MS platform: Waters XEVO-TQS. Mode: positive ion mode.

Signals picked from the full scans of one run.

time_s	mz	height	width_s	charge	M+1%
1098	824.759	4.0e6	16	-	-
1098	434.948	3.9e6	60	-	-
1098	824.439	3.8e6	22	-	-
1098	432.068	3.8e6	54	-	-
1098	275.312	3.7e6	22	-	-
1098	416.898	3.6e6	25	-	-
1098	416.706	3.5e6	54	-	-
1098	809.973	3.4e6	28	-	-
1098	289.778	3.3e6	35	-	-
1098	130.077	3.3e6	38	-	-
1098	823.927	3.3e6	22	-	-
1098	431.876	3.2e6	47	-	-
1098	414.082	3.2e6	25	-	-
1098	233.962	3.0e6	38	-	-
1101	363.963	5.9e6	418	-	-
1101	182.244	5.8e6	117	-	-
1101	305.011	5.5e6	247	-	-
1101	407.617	5.2e6	47	-	-
1101	337.400	5.2e6	66	-	-
1101	407.873	5.2e6	76	-	-
1101	824.311	4.2e6	25	-	-
1101	346.361	4.1e6	19	-	-
1101	414.786	4.0e6	25	-	-
1101	824.247	4.0e6	35	-	-
1101	181.539	3.8e6	57	-	-
1101	279.984	3.8e6	57	-	-
1101	119.772	3.7e6	38	-	-
1101	824.631	3.7e6	19	-	-
1101	148.511	3.5e6	60	-	-
1101	149.983	3.5e6	25	-	-
1101	191.141	3.4e6	35	-	-
1101	223.977	3.3e6	22	-	-
1101	347.065	3.3e6	41	-	-
1101	136.222	3.2e6	19	-	-
1101	119.900	3.2e6	47	-	-
1101	152.160	3.2e6	35	-	-
1101	416.642	3.2e6	32	-	-
1101	416.834	3.1e6	57	-	-
1101	415.234	2.6e6	41	-	-
1104	336.632	7.7e6	92	-	-
1104	407.809	5.4e6	114	-	-
1104	363.835	5.2e6	335	-	-
1104	153.824	5.0e6	66	-	-
1104	146.527	4.8e6	117	-	-
1104	305.204	4.5e6	218	-	-
1104	305.076	4.5e6	92	-	-
1104	345.465	4.4e6	196	-	-
1104	304.691	4.3e6	60	-	-
1104	151.840	4.2e6	19	-	-
1104	312.372	3.7e6	44	-	-
1104	228.074	3.2e6	25	-	-
1104	171.042	3.2e6	44	-	-
1104	413.954	3.1e6	28	-	-
1104	302.131	3.0e6	32	-	-
1104	434.564	3.0e6	47	-	-
1108	337.208	7.8e6	136	-	-
1108	304.563	6.0e6	95	-	-
1108	337.336	5.5e6	82	-	-
1108	407.937	5.3e6	108	-	-
1108	435.012	4.6e6	54	-	-
1108	435.204	4.4e6	32	-	-
1108	434.756	3.9e6	44	-	-
1108	414.978	3.6e6	32	-	-
1108	431.812	3.6e6	25	-	-
1108	432.004	3.5e6	76	-	-
1108	262.830	3.2e6	19	-	-
1108	415.106	2.7e6	25	-	-
1111	408.001	6.0e6	104	-	-
1111	303.603	4.5e6	98	-	-
1111	121.564	4.5e6	89	-	-
1111	407.489	4.4e6	32	-	-
1111	432.132	4.1e6	38	-	-
1111	129.949	3.8e6	16	-	-
1111	120.092	3.6e6	41	-	-
1111	275.952	3.5e6	54	-	-
1111	305.268	3.5e6	98	-	-
1111	179.043	3.5e6	28	-	-
1111	123.548	3.3e6	22	-	-
1111	162.849	3.2e6	41	-	-
1114	358.650	5.1e6	146	-	-
1114	358.906	5.1e6	133	-	-
1114	146.591	5.1e6	285	-	-
1114	129.885	4.7e6	13	-	-
1114	279.280	4.5e6	51	-	-
1114	130.141	4.5e6	38	-	-
1114	338.360	4.4e6	63	-	-
1114	153.888	4.3e6	66	-	-
1114	153.696	4.2e6	104	-	-
1114	154.208	4.1e6	63	-	-
1114	434.884	3.9e6	44	-	-
1114	178.851	3.5e6	19	-	-
1114	130.205	3.4e6	32	-	-
1114	184.868	3.3e6	19	-	-
1114	182.308	3.1e6	44	-	-
1114	182.948	2.7e6	19	-	-
1117	157.664	5.8e6	250	-	-
1117	338.040	5.7e6	114	-	-
1117	157.600	4.8e6	225	-	-
1117	147.167	4.7e6	149	-	-
1117	154.144	4.6e6	174	-	-
